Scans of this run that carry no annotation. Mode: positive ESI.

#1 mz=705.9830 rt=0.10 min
Peak;mz;RelativeIntensity
1;602.021;19
2;644.009;100
3;645.014;13
4;705.980;38

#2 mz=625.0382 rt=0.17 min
Peak;mz;RelativeIntensity
1;393.971;2
2;455.987;2
3;475.993;3
4;477.989;4
5;540.007;12
6;558.016;4
7;622.029;100
8;623.032;18

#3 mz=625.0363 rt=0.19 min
Peak;mz;RelativeIntensity
1;393.970;2
2;475.994;2
3;477.989;4
4;540.006;11
5;558.017;3
6;622.028;100
7;623.032;18

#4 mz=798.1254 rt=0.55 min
Peak;mz;RelativeIntensity
1;160.076;100
2;161.079;10
3;177.102;12
4;622.031;13
5;623.031;4

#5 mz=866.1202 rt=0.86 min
Peak;mz;RelativeIntensity
1;213.077;11
2;227.088;4
3;245.100;100
4;246.104;15
5;644.009;4

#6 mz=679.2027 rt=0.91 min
Peak;mz;RelativeIntensity
1;509.149;9
2;558.018;5
3;622.035;17
4;679.206;100

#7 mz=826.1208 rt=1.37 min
Peak;mz;RelativeIntensity
1;188.071;37
2;203.053;41
3;204.055;4
4;205.098;21
5;206.104;6
6;209.074;4
7;622.030;100
8;623.029;18
9;644.009;21
10;645.025;4

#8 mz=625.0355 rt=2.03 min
Peak;mz;RelativeIntensity
1;393.971;3
2;455.988;2
3;475.994;2
4;477.990;4
5;540.006;11
6;558.018;4
7;622.029;100
8;623.032;18

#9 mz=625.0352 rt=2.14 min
Peak;mz;RelativeIntensity
1;393.971;3
2;455.988;2
3;475.994;3
4;477.990;5
5;540.006;12
6;558.016;4
7;622.029;100
8;623.032;18

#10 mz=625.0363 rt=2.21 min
Peak;mz;RelativeIntensity
1;393.971;3
2;455.987;2
3;475.993;3
4;477.990;5
5;540.006;12
6;558.017;4
7;622.029;100
8;623.031;17

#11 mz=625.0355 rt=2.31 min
Peak;mz;RelativeIntensity
1;393.970;3
2;475.993;3
3;477.989;4
4;540.005;11
5;558.017;4
6;622.029;100
7;623.032;17

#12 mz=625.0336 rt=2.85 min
Peak;mz;RelativeIntensity
1;393.971;2
2;455.988;2
3;475.993;2
4;477.990;5
5;540.006;11
6;558.017;3
7;622.029;100
8;623.032;18

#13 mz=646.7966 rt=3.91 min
Peak;mz;RelativeIntensity
1;135.080;31
2;145.049;8
3;149.097;20
4;161.131;9
5;273.219;6
6;457.205;100
7;457.709;50
8;458.209;14
9;512.242;24
10;512.743;13
11;518.244;11
12;526.755;41
13;527.257;21
14;527.756;10
15;542.255;24
16;542.757;17
17;543.253;6
18;547.761;7
19;548.261;7
20;556.762;19
21;557.270;16
22;644.011;18

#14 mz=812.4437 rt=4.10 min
Peak;mz;RelativeIntensity
1;145.048;5
2;253.194;16
3;271.206;5
4;430.328;5
5;433.256;6
6;543.334;12
7;545.344;8
8;572.362;28
9;573.360;13
10;574.373;11
11;590.370;30
12;591.373;7
13;592.381;14
14;632.378;10
15;633.391;7
16;634.400;7
17;650.396;7
18;752.424;100
19;753.427;39
20;754.432;48
21;755.433;15
22;812.442;91

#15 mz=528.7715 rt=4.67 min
Peak;mz;RelativeIntensity
1;97.030;5
2;145.052;6
3;288.955;4
4;457.200;16
5;457.713;5
6;479.130;5
7;519.773;11
8;520.269;12
9;520.774;4
10;528.771;100

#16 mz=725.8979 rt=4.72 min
Peak;mz;RelativeIntensity
1;70.065;7
2;148.063;7
3;169.135;7
4;185.090;7
5;197.128;9
6;230.115;8
7;245.113;100
8;246.118;13
9;296.197;15
10;355.170;6
11;395.263;10
12;408.218;5
13;409.205;10
14;426.230;5
15;455.265;5
16;456.272;6
17;525.303;7
18;583.324;22
19;584.327;9
20;606.357;14
21;607.363;5
22;624.380;14

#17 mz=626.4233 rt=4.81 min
Peak;mz;RelativeIntensity
1;476.997;2
2;477.991;3
3;478.992;3
4;541.012;10
5;542.013;3
6;559.020;4
7;622.027;4
8;623.032;100
9;624.032;26

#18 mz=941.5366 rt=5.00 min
Peak;mz;RelativeIntensity
1;136.075;62
2;169.133;31
3;181.097;38
4;183.150;20
5;197.129;29
6;211.144;25
7;231.170;18
8;275.103;26
9;292.129;100
10;324.226;15
11;421.171;52
12;422.178;15
13;441.307;28
14;615.875;19
15;617.297;17
16;730.373;18
17;731.464;13
18;825.950;18
19;826.457;11
20;882.491;17
21;882.992;19
22;941.534;53

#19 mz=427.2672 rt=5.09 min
Peak;mz;RelativeIntensity
1;269.107;8
2;287.111;8
3;349.160;7
4;367.180;19
5;373.202;5
6;427.267;100

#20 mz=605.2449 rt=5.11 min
Peak;mz;RelativeIntensity
1;85.029;10
2;109.103;8
3;129.056;6
4;147.119;6
5;201.005;11
6;215.179;9
7;219.019;18
8;237.027;13
9;261.027;67
10;262.031;9
11;271.236;7
12;279.040;100
13;280.043;10
14;303.036;8
15;307.033;8
16;321.050;25
17;335.062;20
18;363.054;10
19;389.041;34
20;407.048;10
21;467.076;8
22;489.252;7

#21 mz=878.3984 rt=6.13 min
Peak;mz;RelativeIntensity
1;308.126;100
2;309.130;21
3;326.137;11
4;327.141;2
5;593.262;2

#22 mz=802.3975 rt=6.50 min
Peak;mz;RelativeIntensity
1;140.072;7
2;152.072;17
3;153.077;4
4;170.081;8
5;188.094;9
6;220.037;14
7;294.075;7
8;337.275;100
9;338.278;22
10;350.147;4
11;478.289;5
12;538.298;23
13;539.297;7
14;556.303;89
15;557.305;33
16;558.312;7
17;568.307;4
18;586.314;13
19;587.319;5
20;604.324;12
21;766.385;4
22;802.386;4

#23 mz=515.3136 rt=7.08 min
Peak;mz;RelativeIntensity
1;86.098;5
2;104.107;54
3;146.982;22
4;184.073;18
5;313.274;22
6;314.275;9
7;415.225;4
8;459.249;100
9;460.248;9
10;461.258;4

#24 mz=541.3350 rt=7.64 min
Peak;mz;RelativeIntensity
1;104.106;8
2;146.981;7
3;283.261;2
4;341.306;4
5;487.280;21
6;539.253;2
7;541.334;100

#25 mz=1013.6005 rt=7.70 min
Peak;mz;RelativeIntensity
1;1013.480;5
2;1013.602;100

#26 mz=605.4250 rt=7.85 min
Peak;mz;RelativeIntensity
1;132.987;3
2;605.423;100

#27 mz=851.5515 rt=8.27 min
Peak;mz;RelativeIntensity
1;367.249;3
2;521.301;6
3;571.307;3
4;851.551;100

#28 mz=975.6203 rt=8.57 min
Peak;mz;RelativeIntensity
1;137.134;9
2;147.116;7
3;179.142;5
4;253.177;7
5;261.219;7
6;279.234;48
7;280.236;12
8;335.261;8
9;337.272;100
10;338.277;24
11;351.253;5
12;353.270;60
13;354.271;21
14;371.281;23
15;533.426;6
16;575.518;7
17;615.499;31
18;616.502;20
19;617.496;8
20;633.512;59
21;634.504;24
22;635.508;5

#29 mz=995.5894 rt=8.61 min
Peak;mz;RelativeIntensity
1;325.208;5
2;993.519;5
3;993.579;20
4;995.588;100

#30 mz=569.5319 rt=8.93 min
Peak;mz;RelativeIntensity
1;117.066;4
2;123.041;4
3;164.079;4
4;185.114;4
5;197.078;4
6;209.078;9
7;265.105;4
8;311.293;5
9;313.297;7
10;317.251;7
11;318.261;5
12;353.192;4
13;551.524;14
14;552.528;5
15;566.627;6
16;569.532;100

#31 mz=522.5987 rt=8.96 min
Peak;mz;RelativeIntensity
1;184.074;13
2;522.597;100

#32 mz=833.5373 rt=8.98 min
Peak;mz;RelativeIntensity
1;184.075;7
2;337.269;7
3;575.509;6
4;831.529;4
5;833.536;100

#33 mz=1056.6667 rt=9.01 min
Peak;mz;RelativeIntensity
1;245.227;5
2;262.252;8
3;263.234;6
4;272.256;7
5;280.264;16
6;298.280;5
7;314.265;8
8;534.493;18
9;535.496;6
10;552.498;65
11;553.509;21
12;570.511;100
13;571.516;34
14;572.509;10

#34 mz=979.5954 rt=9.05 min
Peak;mz;RelativeIntensity
1;263.231;1
2;306.280;3
3;335.263;1
4;347.094;1
5;365.109;1
6;575.504;2
7;683.367;5
8;684.367;1
9;699.349;3
10;700.365;1
11;817.560;1
12;977.570;1
13;979.596;100

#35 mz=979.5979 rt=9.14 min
Peak;mz;RelativeIntensity
1;306.278;5
2;575.501;4
3;576.514;2
4;577.517;2
5;683.363;5
6;697.330;1
7;699.349;3
8;700.353;1
9;977.579;56
10;979.596;100

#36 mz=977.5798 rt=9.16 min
Peak;mz;RelativeIntensity
1;306.279;2
2;337.273;1
3;351.257;1
4;405.132;1
5;575.514;1
6;576.512;1
7;683.362;2
8;684.358;1
9;697.343;4
10;698.340;1
11;699.353;1
12;815.528;1
13;977.581;100

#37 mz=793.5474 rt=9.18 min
Peak;mz;RelativeIntensity
1;119.085;6
2;125.001;7
3;171.102;4
4;184.073;100
5;277.218;9
6;337.278;11
7;338.277;4
8;351.254;9
9;597.407;8
10;598.427;5
11;605.553;7
12;613.480;18
13;614.478;5
14;780.555;16

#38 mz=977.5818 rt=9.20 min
Peak;mz;RelativeIntensity
1;306.279;23
2;341.313;3
3;573.484;3
4;575.502;16
5;683.363;6
6;697.342;5
7;835.554;4
8;977.580;100

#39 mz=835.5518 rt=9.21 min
Peak;mz;RelativeIntensity
1;184.073;9
2;306.280;4
3;335.222;4
4;521.312;10
5;553.302;5
6;555.312;6
7;573.485;4
8;575.504;4
9;833.536;100
10;835.551;78

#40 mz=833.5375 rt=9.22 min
Peak;mz;RelativeIntensity
1;123.114;3
2;184.073;10
3;335.218;4
4;337.277;4
5;521.311;14
6;831.528;4
7;833.538;100

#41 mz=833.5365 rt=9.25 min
Peak;mz;RelativeIntensity
1;109.105;4
2;184.073;10
3;337.275;9
4;389.241;8
5;391.235;4
6;521.312;12
7;553.296;6
8;577.524;4
9;651.465;6
10;831.089;4
11;831.530;7
12;833.537;100

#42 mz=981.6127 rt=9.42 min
Peak;mz;RelativeIntensity
1;282.283;3
2;306.281;22
3;307.281;3
4;575.507;9
5;576.510;5
6;577.515;4
7;684.353;3
8;685.374;4
9;699.358;5
10;979.599;100
11;981.610;81

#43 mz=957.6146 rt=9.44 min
Peak;mz;RelativeIntensity
1;95.085;3
2;261.223;7
3;263.236;4
4;279.232;23
5;280.236;4
6;335.259;9
7;337.274;100
8;338.278;19
9;353.268;34
10;354.273;9
11;615.498;34
12;616.499;15
13;617.505;4
14;633.505;4
15;741.530;3
16;759.545;4
17;760.547;3
18;777.551;8
19;778.560;3
20;953.584;8
21;954.580;9
22;955.593;7

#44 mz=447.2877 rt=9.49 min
Peak;mz;RelativeIntensity
1;184.889;5
2;188.043;29
3;189.052;9
4;226.058;2
5;243.099;3
6;311.169;2
7;445.266;3
8;445.312;3
9;445.365;5
10;447.286;100

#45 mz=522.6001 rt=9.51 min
Peak;mz;RelativeIntensity
1;184.073;4
2;184.892;4
3;195.067;3
4;209.078;2
5;268.949;2
6;298.344;4
7;522.597;100

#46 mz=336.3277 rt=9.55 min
Peak;mz;RelativeIntensity
1;81.071;6
2;93.069;5
3;95.048;8
4;95.086;4
5;109.103;5
6;140.106;5
7;154.124;6
8;182.155;5
9;263.236;4
10;279.151;5
11;336.329;100

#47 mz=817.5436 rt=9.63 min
Peak;mz;RelativeIntensity
1;137.094;1
2;184.075;1
3;335.260;1
4;337.275;1
5;521.311;11
6;522.310;2
7;537.303;5
8;538.307;2
9;599.433;1
10;815.523;1
11;815.557;1
12;817.543;100

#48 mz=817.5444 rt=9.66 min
Peak;mz;RelativeIntensity
1;184.076;1
2;261.223;1
3;319.224;1
4;337.273;1
5;521.311;11
6;522.315;3
7;523.317;1
8;537.305;8
9;538.307;4
10;817.544;100

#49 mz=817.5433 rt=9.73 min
Peak;mz;RelativeIntensity
1;184.073;22
2;380.192;5
3;401.735;3
4;519.298;5
5;520.292;4
6;521.302;3
7;522.316;3
8;537.302;10
9;538.311;3
10;629.552;3
11;637.479;14
12;638.478;3
13;673.620;5
14;761.474;8
15;815.531;70
16;817.542;100

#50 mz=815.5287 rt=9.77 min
Peak;mz;RelativeIntensity
1;184.074;2
2;208.000;1
3;317.211;2
4;337.277;1
5;499.338;1
6;521.310;6
7;522.312;2
8;523.317;1
9;535.289;9
10;536.292;2
11;537.296;1
12;630.563;1
13;631.568;1
14;637.487;1
15;674.612;1
16;782.587;1
17;815.529;100

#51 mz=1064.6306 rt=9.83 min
Peak;mz;RelativeIntensity
1;109.102;2
2;123.116;3
3;220.037;18
4;250.047;4
5;262.253;6
6;280.261;2
7;430.108;3
8;448.120;3
9;466.132;7
10;544.512;4
11;562.516;7
12;563.520;4
13;599.504;100
14;600.506;53
15;601.509;8
16;818.532;17
17;819.535;10
18;820.537;3
19;821.547;2
20;866.552;5
21;1028.605;3
22;1064.633;5

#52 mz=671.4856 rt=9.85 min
Peak;mz;RelativeIntensity
1;184.074;5
2;184.889;4
3;239.233;2
4;283.265;4
5;311.291;4
6;333.200;3
7;335.218;12
8;336.225;4
9;337.272;2
10;391.244;4
11;573.494;2
12;575.500;12
13;576.502;5
14;601.446;8
15;602.456;3
16;623.430;5
17;668.615;2
18;669.333;3
19;669.465;13
20;671.487;100

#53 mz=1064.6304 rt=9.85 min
Peak;mz;RelativeIntensity
1;152.073;5
2;220.037;12
3;250.051;7
4;262.252;6
5;263.237;8
6;544.510;10
7;562.524;12
8;599.504;100
9;600.509;51
10;601.510;24
11;818.525;21
12;819.533;14
13;1028.615;6

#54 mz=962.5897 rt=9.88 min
Peak;mz;RelativeIntensity
1;681.347;8
2;682.350;3
3;683.361;7
4;684.367;2
5;799.534;2
6;962.589;100

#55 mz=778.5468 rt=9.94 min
Peak;mz;RelativeIntensity
1;95.087;5
2;109.102;4
3;121.104;6
4;137.130;4
5;149.133;5
6;151.147;4
7;184.074;100
8;185.079;7
9;245.225;4
10;263.238;14
11;264.243;7
12;335.257;13
13;337.273;42
14;338.277;10
15;457.231;14
16;499.326;5
17;599.508;5
18;600.506;4
19;615.498;4
20;617.516;9
21;618.513;6
22;778.539;9

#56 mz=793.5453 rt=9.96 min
Peak;mz;RelativeIntensity
1;86.098;2
2;177.054;3
3;184.075;8
4;190.908;3
5;203.055;3
6;209.085;3
7;243.211;4
8;306.280;4
9;313.268;3
10;335.261;4
11;497.314;4
12;537.306;6
13;605.548;8
14;606.560;9
15;736.537;31
16;737.534;10
17;791.529;15
18;791.628;3
19;793.545;100

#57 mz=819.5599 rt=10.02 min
Peak;mz;RelativeIntensity
1;521.308;8
2;522.309;4
3;537.304;7
4;538.309;2
5;817.547;100
6;819.558;32

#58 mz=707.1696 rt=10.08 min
Peak;mz;RelativeIntensity
1;223.066;5
2;224.065;2
3;267.996;1
4;281.050;2
5;285.007;3
6;286.009;2
7;287.008;3
8;299.061;3
9;301.058;3
10;343.013;2
11;355.070;5
12;356.070;7
13;357.067;9
14;358.076;3
15;360.034;3
16;361.034;2
17;362.027;2
18;371.103;3
19;429.087;2
20;431.089;2
21;705.545;2
22;707.169;100

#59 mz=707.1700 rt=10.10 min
Peak;mz;RelativeIntensity
1;223.060;5
2;357.065;6
3;673.512;5
4;705.445;6
5;707.169;100

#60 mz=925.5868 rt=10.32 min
Peak;mz;RelativeIntensity
1;161.134;3
2;284.807;3
3;327.253;5
4;451.320;8
5;453.211;4
6;453.282;4
7;455.184;4
8;455.222;7
9;456.323;3
10;457.208;4
11;493.353;26
12;494.359;8
13;623.501;5
14;922.017;7
15;925.587;100

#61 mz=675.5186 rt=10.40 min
Peak;mz;RelativeIntensity
1;123.041;9
2;149.129;6
3;155.011;8
4;179.068;6
5;311.128;5
6;314.288;5
7;335.220;7
8;337.235;14
9;393.258;13
10;505.429;5
11;575.503;39
12;576.505;14
13;673.371;6
14;673.504;69
15;675.513;100

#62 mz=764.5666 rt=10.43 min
Peak;mz;RelativeIntensity
1;81.070;1
2;184.077;2
3;329.162;1
4;337.277;1
5;597.486;1
6;623.503;3
7;761.505;1
8;764.567;100

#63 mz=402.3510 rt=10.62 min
Peak;mz;RelativeIntensity
1;83.084;4
2;108.058;5
3;109.062;3
4;121.067;5
5;123.044;4
6;133.973;3
7;136.053;29
8;137.060;100
9;138.067;44
10;139.071;8
11;149.060;5
12;149.095;4
13;150.068;18
14;163.075;16
15;177.092;76
16;178.093;10
17;191.106;8
18;192.113;9
19;197.078;3
20;402.350;38

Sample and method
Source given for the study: food metagenome
Acquired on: maXis
Preparation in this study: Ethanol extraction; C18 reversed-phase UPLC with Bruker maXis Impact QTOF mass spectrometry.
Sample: extract: ethanol; method: C18 RP-UPLC, Bruker maXis Impact QTOF; material: food
Project: ONR - Human Diet - QTOF
